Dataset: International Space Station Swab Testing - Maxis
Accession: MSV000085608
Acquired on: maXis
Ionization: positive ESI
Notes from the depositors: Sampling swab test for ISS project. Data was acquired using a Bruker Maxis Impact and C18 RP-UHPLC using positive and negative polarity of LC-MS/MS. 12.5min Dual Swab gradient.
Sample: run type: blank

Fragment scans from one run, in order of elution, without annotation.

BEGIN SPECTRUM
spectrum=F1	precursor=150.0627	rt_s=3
m/z (Th)     I(rel)
=========================
77.039       9
81.033       5
105.033      100
106.037      12
147.029      4
END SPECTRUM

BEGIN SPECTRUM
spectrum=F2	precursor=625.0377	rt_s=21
m/z (Th)     I(rel)
=========================
393.970      2
455.987      2
475.994      3
477.990      5
540.006      12
558.017      4
622.029      100
623.032      20
END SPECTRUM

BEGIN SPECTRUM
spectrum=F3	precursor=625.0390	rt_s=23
m/z (Th)     I(rel)
=========================
393.971      3
455.988      3
475.993      3
477.989      5
540.006      12
558.017      4
622.029      100
623.032      20
END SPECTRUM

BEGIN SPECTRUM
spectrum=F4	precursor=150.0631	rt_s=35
m/z (Th)     I(rel)
=========================
77.039       29
95.052       8
105.033      100
106.040      5
END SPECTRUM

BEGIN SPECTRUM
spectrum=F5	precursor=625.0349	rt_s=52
m/z (Th)     I(rel)
=========================
393.972      3
455.987      3
475.995      3
477.990      5
540.006      12
541.009      2
558.017      4
622.029      100
623.032      20
END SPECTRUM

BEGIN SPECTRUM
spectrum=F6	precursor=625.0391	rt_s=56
m/z (Th)     I(rel)
=========================
393.970      3
455.987      2
475.994      2
477.989      4
540.006      12
558.016      4
622.028      100
623.031      20
END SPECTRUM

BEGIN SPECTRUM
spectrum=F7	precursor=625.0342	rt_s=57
m/z (Th)     I(rel)
=========================
393.970      3
455.987      2
475.993      3
477.990      5
540.006      13
558.018      4
622.029      100
623.032      20
END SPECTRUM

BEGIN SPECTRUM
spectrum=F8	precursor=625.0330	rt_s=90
m/z (Th)     I(rel)
=========================
393.971      3
455.986      3
475.992      3
477.989      5
540.006      12
558.017      4
622.028      100
623.031      20
END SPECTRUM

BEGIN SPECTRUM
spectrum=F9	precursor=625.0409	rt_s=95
m/z (Th)     I(rel)
=========================
393.971      2
455.988      2
475.994      3
477.989      4
540.006      12
558.018      3
622.029      100
623.032      20
END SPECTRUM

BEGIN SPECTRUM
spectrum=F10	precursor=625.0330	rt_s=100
m/z (Th)     I(rel)
=========================
393.970      3
475.995      3
477.988      5
540.006      12
558.017      4
622.029      100
623.032      21
END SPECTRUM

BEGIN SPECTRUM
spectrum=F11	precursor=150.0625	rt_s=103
m/z (Th)     I(rel)
=========================
77.039       25
81.033       4
95.052       5
105.034      100
122.018      5
END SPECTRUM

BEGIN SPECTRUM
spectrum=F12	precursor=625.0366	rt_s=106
m/z (Th)     I(rel)
=========================
393.971      3
455.988      2
475.994      3
477.989      5
540.006      13
558.017      4
622.029      100
623.032      20
END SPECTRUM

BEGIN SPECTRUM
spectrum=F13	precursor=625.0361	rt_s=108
m/z (Th)     I(rel)
=========================
393.971      2
455.987      2
475.995      2
477.990      5
540.006      13
558.016      4
622.029      100
623.032      19
END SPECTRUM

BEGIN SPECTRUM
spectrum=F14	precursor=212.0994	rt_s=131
m/z (Th)     I(rel)
=========================
77.039       6
81.036       3
84.961       6
105.034      100
106.037      13
149.059      51
183.914      3
END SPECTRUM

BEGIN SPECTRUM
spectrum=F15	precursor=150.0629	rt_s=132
m/z (Th)     I(rel)
=========================
77.040       11
95.050       5
105.033      100
106.036      5
122.019      10
END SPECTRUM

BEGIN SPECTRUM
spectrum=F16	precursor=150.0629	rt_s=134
m/z (Th)     I(rel)
=========================
77.040       17
78.046       5
95.050       8
105.034      100
106.038      11
122.019      6
END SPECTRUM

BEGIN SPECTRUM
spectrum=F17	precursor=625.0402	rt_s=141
m/z (Th)     I(rel)
=========================
393.971      3
455.988      2
475.994      3
477.990      5
540.006      12
558.016      3
622.028      100
623.031      19
END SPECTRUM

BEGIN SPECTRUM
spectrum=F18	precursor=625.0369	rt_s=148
m/z (Th)     I(rel)
=========================
393.970      2
455.989      2
475.993      2
477.989      4
540.007      12
558.017      4
622.029      100
623.032      19
END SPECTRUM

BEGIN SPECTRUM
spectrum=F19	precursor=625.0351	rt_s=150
m/z (Th)     I(rel)
=========================
393.971      3
455.989      2
475.995      3
477.989      5
540.008      11
558.016      4
622.029      100
623.032      20
END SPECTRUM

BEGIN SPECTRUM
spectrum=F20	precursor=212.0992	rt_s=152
m/z (Th)     I(rel)
=========================
77.040       12
84.960       8
95.051       5
105.033      100
106.036      8
149.059      59
150.064      11
END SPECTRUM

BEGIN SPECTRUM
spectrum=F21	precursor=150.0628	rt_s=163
m/z (Th)     I(rel)
=========================
77.040       21
78.041       7
95.052       12
105.034      100
106.038      7
132.963      6
END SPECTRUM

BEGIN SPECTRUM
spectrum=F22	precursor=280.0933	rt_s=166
m/z (Th)     I(rel)
=========================
65.040       2
92.050       23
93.056       3
95.061       4
107.061      3
108.044      60
109.047      4
110.060      3
122.071      9
123.078      3
124.087      100
125.090      9
156.011      48
157.014      4
186.033      35
187.036      3
204.043      54
205.046      5
206.041      3
213.113      20
214.117      3
280.093      3
END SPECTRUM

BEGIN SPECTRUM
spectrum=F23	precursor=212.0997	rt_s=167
m/z (Th)     I(rel)
=========================
84.961       4
90.904       3
95.049       4
105.034      100
106.038      13
133.924      2
149.060      42
150.062      3
196.088      3
197.094      2
198.089      4
END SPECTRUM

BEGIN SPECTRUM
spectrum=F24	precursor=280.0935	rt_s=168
m/z (Th)     I(rel)
=========================
65.040       3
92.050       27
93.055       3
95.061       6
107.061      3
108.045      63
109.048      5
110.060      3
122.071      9
123.078      4
124.087      100
125.073      3
125.090      8
156.011      48
157.014      4
158.008      2
186.033      36
187.035      3
204.043      50
205.046      4
206.041      2
213.113      21
214.116      3
END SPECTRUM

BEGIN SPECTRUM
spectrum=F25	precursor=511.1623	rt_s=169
m/z (Th)     I(rel)
=========================
233.078      100
234.080      12
235.084      2
301.072      44
302.076      7
303.073      2
371.070      4
END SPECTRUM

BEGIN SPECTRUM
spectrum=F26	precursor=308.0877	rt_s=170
m/z (Th)     I(rel)
=========================
65.041       7
92.049       5
93.034       15
95.061       8
96.069       15
106.053      3
108.044      10
109.047      3
120.045      46
121.049      5
122.071      15
123.079      50
124.087      100
125.070      8
125.091      11
136.039      29
138.053      4
148.050      30
149.055      4
184.006      38
185.007      5
186.033      36
187.035      2
196.089      4
204.044      62
205.045      6
212.107      2
213.113      20
214.094      2
214.121      3
241.107      53
242.110      12
289.075      2
308.088      11
END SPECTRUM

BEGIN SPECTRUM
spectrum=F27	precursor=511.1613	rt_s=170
m/z (Th)     I(rel)
=========================
226.026      2
233.078      100
234.081      16
301.072      61
302.075      14
303.072      3
371.067      4
END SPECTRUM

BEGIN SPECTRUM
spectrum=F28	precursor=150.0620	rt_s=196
m/z (Th)     I(rel)
=========================
77.039       13
95.049       12
105.033      100
106.036      5
END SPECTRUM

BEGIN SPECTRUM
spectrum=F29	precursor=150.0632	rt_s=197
m/z (Th)     I(rel)
=========================
77.039       20
95.049       12
104.008      6
105.033      100
106.037      11
END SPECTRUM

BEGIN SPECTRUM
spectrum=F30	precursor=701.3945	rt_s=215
m/z (Th)     I(rel)
=========================
644.014      26
701.391      100
END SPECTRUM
